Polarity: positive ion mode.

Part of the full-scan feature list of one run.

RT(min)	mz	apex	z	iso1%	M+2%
6.97	478.327	5.3e3	-	-	-
6.97	115.963	4.9e3	-	-	-
6.97	266.935	2.6e3	-	-	-
6.97	844.529	2.1e3	1	54	-
6.97	309.204	7.2e3	1	16	-
6.98	297.240	3.7e3	-	-	-
6.98	688.520	2.8e3	1	38	-
6.99	400.378	4.6e3	1	34	-
6.99	124.958	2.5e3	-	-	-
6.99	389.229	2.2e3	-	-	-
6.99	126.989	2.8e3	-	-	-
7.00	644.492	4.0e3	-	-	-
7.00	441.187	6.2e3	1	26	-
7.01	101.951	8.0e3	-	-	-
7.01	280.099	7.5e3	-	-	-
7.01	231.909	7.1e3	-	-	-
7.01	151.035	4.2e3	-	-	-
7.01	132.056	2.1e3	-	-	-
7.01	204.891	2.0e3	-	-	-
7.02	780.549	6.9e3	1	35	-
7.02	600.467	5.1e3	1	31	-
7.02	798.539	4.8e3	1	35	-
7.02	302.616	4.8e3	-	-	-
7.02	832.583	2.7e3	-	-	-
7.02	754.536	2.4e3	-	-	-
7.02	512.284	2.4e3	2	69	-
7.02	311.606	2.1e3	-	-	-
7.02	403.232	2.1e3	-	-	-
7.02	794.599	2.0e3	-	-	-
7.02	850.557	2.0e3	1	50	-
7.03	518.253	9.6e3	1	20	-
7.03	867.542	8.5e3	1	43	10
7.03	588.258	5.9e3	-	-	-
7.03	768.586	5.2e3	1	41	-
7.03	583.268	5.2e3	1	24	-
7.03	258.130	3.4e3	-	-	-
7.03	529.255	3.3e3	-	-	-
7.03	640.426	3.1e3	2	65	-
7.03	806.563	2.8e3	-	-	-
7.03	579.270	2.7e3	-	-	-
7.03	589.177	2.5e3	-	-	-
7.03	650.228	2.4e3	1	42	-
7.03	622.192	2.3e3	-	-	-
7.03	756.540	2.2e3	-	-	-
7.03	310.310	1.1e4	1	21	-
7.03	482.838	7.1e3	1	24	-
7.03	273.163	5.7e3	-	-	-
7.03	290.139	4.9e3	-	-	-
7.03	963.642	4.6e3	1	47	-
7.03	258.133	3.2e3	-	-	-
7.03	520.772	3.1e3	-	-	-
7.03	605.248	2.8e3	-	-	-
7.03	504.537	2.5e3	-	-	-
7.03	611.923	2.4e3	2	71	-
7.03	311.311	2.3e3	-	-	-
7.03	985.609	2.3e3	1	59	-
7.03	620.199	2.1e3	-	-	-
7.04	500.245	5.5e3	-	-	-
7.04	279.612	3.3e3	-	-	-
7.04	271.980	2.7e3	-	-	-
7.04	530.254	2.3e3	1	55	-
7.04	443.250	2.2e3	-	-	-
7.05	556.442	5.4e3	1	31	-
7.05	705.578	4.8e3	-	-	-
7.05	541.292	3.6e3	2	53	-
7.05	531.309	2.4e3	2	62	-
7.05	177.957	2.4e3	-	-	-
7.05	631.328	1.1e4	1	23	-
7.05	530.379	5.7e3	-	-	-
7.05	646.279	5.3e3	1	58	29
7.05	332.626	4.3e3	2	36	-
7.05	514.334	3.6e3	2	72	-
7.05	273.670	3.0e3	-	-	-
7.06	506.359	1.1e4	1	28	-
7.06	543.344	1.1e4	2	60	-
7.06	323.638	9.7e3	2	30	-
7.06	625.312	7.2e3	-	-	-
7.06	524.907	5.8e3	1	33	-
7.06	614.335	5.0e3	1	28	-
7.06	184.073	4.9e3	-	-	-
7.06	315.652	4.1e3	-	-	-
7.06	370.366	3.8e3	-	-	-
7.06	294.186	3.4e3	2	46	-
7.06	427.302	3.2e3	-	-	-
7.06	311.163	3.1e3	-	-	-
7.06	630.305	3.1e3	-	-	-
7.06	661.451	2.2e3	2	71	-
7.06	552.331	2.1e3	2	64	-
7.06	592.347	5.4e3	1	35	20
7.06	626.303	4.5e3	-	-	-
7.06	303.191	2.9e3	2	51	-
7.06	283.179	2.3e3	-	-	-
7.06	554.331	2.3e3	-	-	-
7.07	735.416	1.1e4	1	37	9
7.07	512.416	6.2e3	1	30	-
7.07	517.376	2.2e3	-	-	-
7.07	376.319	4.0e3	1	28	-
7.08	600.403	2.6e3	-	-	-
7.09	468.388	5.2e3	-	-	-
7.09	473.345	3.2e3	-	-	-
7.09	445.332	2.7e3	-	-	-
7.10	239.969	4.2e3	-	-	-
7.10	282.907	2.4e3	-	-	-
7.10	844.542	2.4e3	-	-	-
7.10	445.337	2.7e3	-	-	-
7.10	424.363	2.5e3	-	-	-
7.11	429.319	4.8e3	1	25	-
7.11	229.139	3.8e3	-	-	-
7.11	407.335	2.5e3	-	-	-
7.11	385.292	4.9e3	1	23	-
7.11	412.777	4.6e3	-	-	-
7.11	280.263	3.1e3	-	-	-
7.11	437.188	2.9e3	-	-	-
7.11	363.311	2.9e3	-	-	-
7.11	272.933	2.8e3	-	-	-
7.12	238.943	2.2e3	-	-	-
7.13	341.265	7.5e3	1	18	-
7.13	297.240	4.0e3	1	20	-
7.13	273.914	3.7e3	-	-	-
7.13	282.903	2.4e3	-	-	-
7.13	217.107	6.1e3	-	-	-
7.13	184.003	4.8e3	-	-	-
7.13	466.330	2.7e3	-	-	-
7.14	229.142	4.0e3	-	-	-
7.14	530.320	3.5e3	1	25	-
7.14	400.272	6.0e3	-	-	-
7.14	371.766	5.6e3	-	-	-
7.14	724.521	2.7e3	-	-	-
7.15	232.890	3.0e3	-	-	-
7.15	282.907	2.5e3	-	-	-
7.15	572.369	3.9e3	1	29	-
7.15	372.273	2.9e3	2	36	-
7.16	504.345	3.2e3	-	-	-
7.16	294.670	2.6e3	2	44	-
7.16	266.935	2.2e3	-	-	-
7.16	217.104	6.2e3	-	-	-
7.16	450.315	4.8e3	-	-	-
7.16	282.903	2.4e3	-	-	-
7.17	229.139	3.7e3	-	-	-
7.17	705.587	5.6e3	1	26	-
7.17	362.243	3.5e3	-	-	-
7.17	744.589	2.3e3	-	-	-
7.17	148.085	2.0e3	-	-	-
7.18	125.086	5.5e3	-	-	-
7.18	362.237	3.6e3	-	-	-
7.18	225.911	6.9e3	1	14	-
7.18	400.771	2.6e3	-	-	-
7.18	516.391	2.2e3	-	-	-
7.19	564.261	7.0e3	-	-	-
7.19	485.114	4.1e3	-	-	-
7.19	421.271	2.2e3	-	-	-
7.20	341.304	7.1e3	1	26	-
7.20	282.635	6.0e3	2	36	-
7.20	282.907	2.4e3	-	-	-
7.20	582.233	2.0e3	-	-	-
7.20	603.533	3.7e3	-	-	-
7.21	548.296	1.3e4	1	25	-
7.21	508.304	8.2e3	1	28	-
7.21	303.231	5.8e3	-	-	-
7.21	341.180	2.9e3	-	-	-
7.21	790.560	2.4e3	-	-	-
7.22	300.289	2.8e3	-	-	-
7.22	572.261	2.4e3	-	-	-
7.23	294.314	7.2e3	1	25	-
7.23	461.235	6.4e3	1	24	-
7.23	522.248	6.1e3	1	27	43
7.23	751.393	5.5e3	-	-	-
7.23	550.284	4.4e3	1	32	-
7.23	445.268	3.8e3	-	-	-
7.23	484.251	3.1e3	-	-	-
7.23	534.304	2.4e3	1	45	-
7.23	261.646	2.4e3	-	-	-
7.23	567.270	2.4e3	-	-	-
7.24	273.917	3.3e3	-	-	-
7.24	392.288	2.5e3	-	-	-
7.24	312.324	2.2e3	-	-	-
7.24	502.261	2.1e3	-	-	-
7.24	565.265	2.1e3	-	-	-
7.24	798.537	3.8e3	-	-	-
7.24	258.133	2.8e3	-	-	-
7.25	733.402	6.9e3	1	40	-
7.25	510.392	7.8e3	1	24	-
7.25	401.265	3.7e3	-	-	-
7.26	379.284	3.0e3	-	-	-
7.26	388.392	7.5e3	1	27	-
7.26	374.302	6.0e3	1	22	-
7.27	239.966	3.0e3	-	-	-
7.27	167.986	2.6e3	-	-	-
7.28	273.914	3.2e3	-	-	-
7.28	201.975	3.0e3	-	-	-
7.29	279.233	5.5e3	-	-	-
7.29	317.179	2.4e3	-	-	-
7.29	570.454	2.2e3	-	-	-
7.30	844.537	2.5e3	-	-	-
7.30	220.023	2.0e3	-	-	-
7.30	478.327	6.4e3	-	-	-
7.30	751.416	6.2e3	-	-	-
7.30	744.591	2.4e3	-	-	-
7.30	218.151	2.2e3	-	-	-
7.31	482.417	1.2e4	1	30	-
7.32	492.345	9.2e3	-	-	-
7.32	628.537	2.7e3	-	-	-
7.32	374.305	2.0e3	-	-	-
7.33	377.265	8.1e3	1	24	-
7.33	439.236	8.1e3	1	23	-
7.33	263.237	7.7e3	-	-	-
7.33	337.272	7.4e3	-	-	-
7.33	355.283	5.5e3	1	34	-
7.33	245.227	3.8e3	-	-	-
7.33	526.428	2.6e3	1	43	-
7.35	284.910	2.4e3	-	-	-
7.36	311.256	3.1e3	-	-	-
7.36	702.539	3.0e3	-	-	-
7.36	340.394	6.2e3	-	-	-
7.36	382.442	2.5e3	1	26	-
7.36	516.383	2.5e3	-	-	-
7.37	167.986	2.4e3	-	-	-
7.37	790.553	2.3e3	-	-	-
7.37	443.335	2.1e3	-	-	-
7.37	400.773	3.0e3	-	-	-
7.38	344.260	2.6e3	-	-	-
7.38	399.307	2.1e3	-	-	-
7.39	437.195	3.7e3	-	-	-
7.39	167.990	2.4e3	-	-	-
7.40	284.910	2.7e3	-	-	-
7.40	391.778	2.2e3	-	-	-
7.40	372.272	2.9e3	-	-	-
7.40	461.287	2.1e3	-	-	-
7.41	751.393	3.7e3	1	35	-
7.41	445.337	3.1e3	-	-	-
7.41	504.345	4.2e3	-	-	-
7.41	614.484	2.6e3	-	-	-
7.41	560.416	2.2e3	-	-	-
7.42	392.780	2.1e3	-	-	-
7.43	133.064	3.6e3	-	-	-
7.44	229.142	4.7e3	-	-	-
7.44	258.130	2.8e3	-	-	-
7.44	570.460	2.7e3	1	33	-
7.44	305.159	2.4e3	-	-	-
7.44	258.133	2.3e3	-	-	-
7.45	526.435	3.2e3	1	23	-
7.46	794.596	3.3e3	-	-	-
7.46	723.495	2.1e3	-	-	-
7.46	728.561	2.0e3	-	-	-
7.47	373.212	1.2e4	1	20	-
7.47	311.236	8.6e3	1	23	-
7.47	351.217	6.2e3	1	36	19
7.47	435.181	5.8e3	1	26	-
7.47	518.363	2.7e3	1	33	-
7.47	293.225	2.2e3	-	-	-
7.47	497.152	2.1e3	-	-	-
7.47	796.601	2.1e3	-	-	-
7.48	482.406	2.6e3	-	-	-
7.49	378.299	4.8e3	-	-	-
7.49	258.133	2.6e3	-	-	-
7.49	766.570	2.5e3	-	-	-
7.49	606.555	2.1e3	-	-	-
7.49	695.395	2.1e3	-	-	-
7.49	679.419	4.4e3	1	43	-
7.49	752.514	3.2e3	-	-	-
7.50	400.767	3.0e3	-	-	-
7.50	256.263	1.2e4	1	19	-
7.50	217.104	6.1e3	-	-	-
7.51	332.335	9.7e3	-	-	-
7.51	338.344	8.4e3	-	-	-
7.51	280.098	7.3e3	-	-	-
7.51	310.312	6.0e3	-	-	-
7.51	255.946	4.7e3	-	-	-
7.51	824.551	2.2e3	-	-	-
7.52	867.542	7.4e3	1	41	-
7.52	794.607	3.2e3	-	-	-
7.52	756.550	2.7e3	-	-	-
7.52	741.532	2.6e3	-	-	-
7.52	258.130	2.4e3	-	-	-
7.52	893.556	2.1e3	-	-	-
7.52	343.286	1.0e4	1	11	-
7.52	583.324	4.3e3	1	32	-
7.52	516.384	2.7e3	-	-	-
7.52	799.542	2.3e3	-	-	-
7.53	627.533	7.2e3	1	41	-
7.53	376.319	4.8e3	-	-	-
7.53	565.312	2.7e3	1	33	-
7.54	623.316	5.6e3	-	-	-
7.54	167.986	2.4e3	-	-	-
7.54	219.210	2.2e3	-	-	-
7.55	237.219	6.1e3	1	21	-
7.55	311.151	3.4e3	-	-	-
7.55	352.179	3.3e3	-	-	-
7.55	718.581	2.2e3	-	-	-
7.56	755.494	1.0e4	1	54	17
7.56	781.392	3.2e3	1	45	-
7.56	490.219	2.1e3	-	-	-
7.56	473.416	1.0e4	-	-	-
7.56	753.359	1.0e4	1	38	39
7.56	742.776	9.9e3	-	-	-
7.56	804.398	8.4e3	1	38	-
7.56	378.184	6.3e3	2	43	-
7.56	360.209	5.6e3	2	69	-
7.56	529.256	5.3e3	1	29	-
7.56	703.448	5.2e3	1	36	-
7.56	585.315	2.8e3	1	35	-
7.57	159.076	1.1e4	-	-	-
7.57	325.138	6.5e3	1	17	-
7.57	359.242	3.1e3	-	-	-
7.58	755.369	3.2e3	-	-	-
7.58	757.374	2.2e3	1	39	-
7.58	712.453	4.9e3	-	-	-
7.58	713.446	4.6e3	-	-	-
7.58	328.215	4.5e3	-	-	-
7.58	702.541	3.2e3	-	-	-
7.58	429.156	3.0e3	-	-	-
7.58	770.609	3.0e3	-	-	-
7.58	813.685	2.9e3	-	-	-
7.58	428.173	2.1e3	-	-	-
7.59	669.417	1.2e4	1	34	9
7.59	221.154	1.2e4	-	-	-
7.59	411.181	9.1e3	1	23	-
7.59	850.550	7.8e3	-	-	-
7.59	235.169	7.1e3	-	-	-
7.59	687.389	6.1e3	1	42	47
7.59	305.562	5.2e3	-	-	-
7.59	207.136	3.5e3	-	-	-
7.59	782.851	3.1e3	-	-	-
7.59	807.570	3.0e3	-	-	-
7.59	358.165	2.7e3	-	-	-
7.59	329.219	2.4e3	-	-	-
7.59	245.227	2.3e3	-	-	-
7.59	386.255	2.1e3	-	-	-
7.59	565.321	2.0e3	-	-	-
7.59	365.162	4.5e3	-	-	-
7.59	417.200	2.3e3	-	-	-
7.60	752.550	3.1e3	-	-	-
7.60	510.452	5.7e3	1	27	-
7.62	283.282	5.3e3	-	-	-
7.62	313.273	4.8e3	-	-	-
7.62	142.979	3.8e3	-	-	-
7.62	484.469	3.1e3	-	-	-
7.62	171.141	2.8e3	-	-	-
7.62	448.366	2.6e3	-	-	-
7.63	426.297	3.4e3	-	-	-
7.63	410.472	2.9e3	1	34	-
7.63	236.073	2.3e3	-	-	-
7.65	125.085	7.6e3	-	-	-
7.65	258.133	2.2e3	-	-	-
7.65	384.302	2.0e3	-	-	-
7.65	751.415	3.1e3	-	-	-
7.65	633.519	2.9e3	1	41	-
7.65	516.383	2.8e3	-	-	-
7.65	174.128	2.6e3	-	-	-
7.65	655.507	2.3e3	1	40	-
7.66	217.107	6.3e3	-	-	-
7.66	354.335	6.1e3	1	23	-
7.66	369.209	4.6e3	1	19	-
7.66	284.910	3.2e3	1	21	-
7.66	392.287	2.4e3	-	-	-
7.67	343.287	1.1e4	-	-	-
7.67	229.142	4.7e3	-	-	-
7.67	336.324	3.9e3	-	-	-
7.67	220.023	2.4e3	-	-	-
7.67	375.225	3.2e3	-	-	-
7.67	167.991	2.6e3	-	-	-
7.68	792.568	2.0e3	-	-	-
7.68	387.182	7.8e3	1	19	-
7.68	790.558	3.9e3	1	25	-
7.68	606.555	2.4e3	-	-	-
7.69	577.520	4.1e3	1	40	-
7.69	182.962	4.0e3	-	-	-
7.69	628.538	3.0e3	-	-	-
7.69	836.604	2.7e3	-	-	-
7.69	303.217	2.1e3	-	-	-
7.69	740.551	2.1e3	-	-	-
7.69	782.851	1.2e4	-	-	-
7.69	325.212	9.2e3	1	16	-
7.69	281.247	7.9e3	-	-	-
7.69	834.593	6.0e3	-	-	-
7.69	343.788	5.3e3	-	-	-
7.69	796.593	5.2e3	-	-	-
7.69	666.476	4.9e3	1	33	-
7.69	344.242	4.8e3	-	-	-
7.69	360.221	4.1e3	-	-	-
7.69	383.278	3.9e3	-	-	-
7.69	770.596	3.7e3	-	-	-
7.69	639.392	3.4e3	1	37	-
7.69	335.162	2.8e3	-	-	-
7.69	793.547	2.7e3	-	-	-
7.69	835.660	2.7e3	-	-	-
7.69	707.376	2.1e3	-	-	-
7.70	603.534	5.5e3	1	37	-
7.70	341.160	3.1e3	-	-	-
7.70	767.568	2.7e3	-	-	-
7.70	848.544	2.2e3	-	-	-
7.70	641.373	2.2e3	-	-	-
7.70	622.437	2.1e3	-	-	-
7.70	792.581	2.0e3	-	-	-
7.70	626.394	3.3e3	-	-	-
7.71	744.586	6.9e3	-	-	-
7.71	605.551	6.4e3	-	-	-
7.71	445.337	3.5e3	-	-	-
7.72	718.573	3.1e3	-	-	-
7.72	909.541	2.6e3	-	-	-
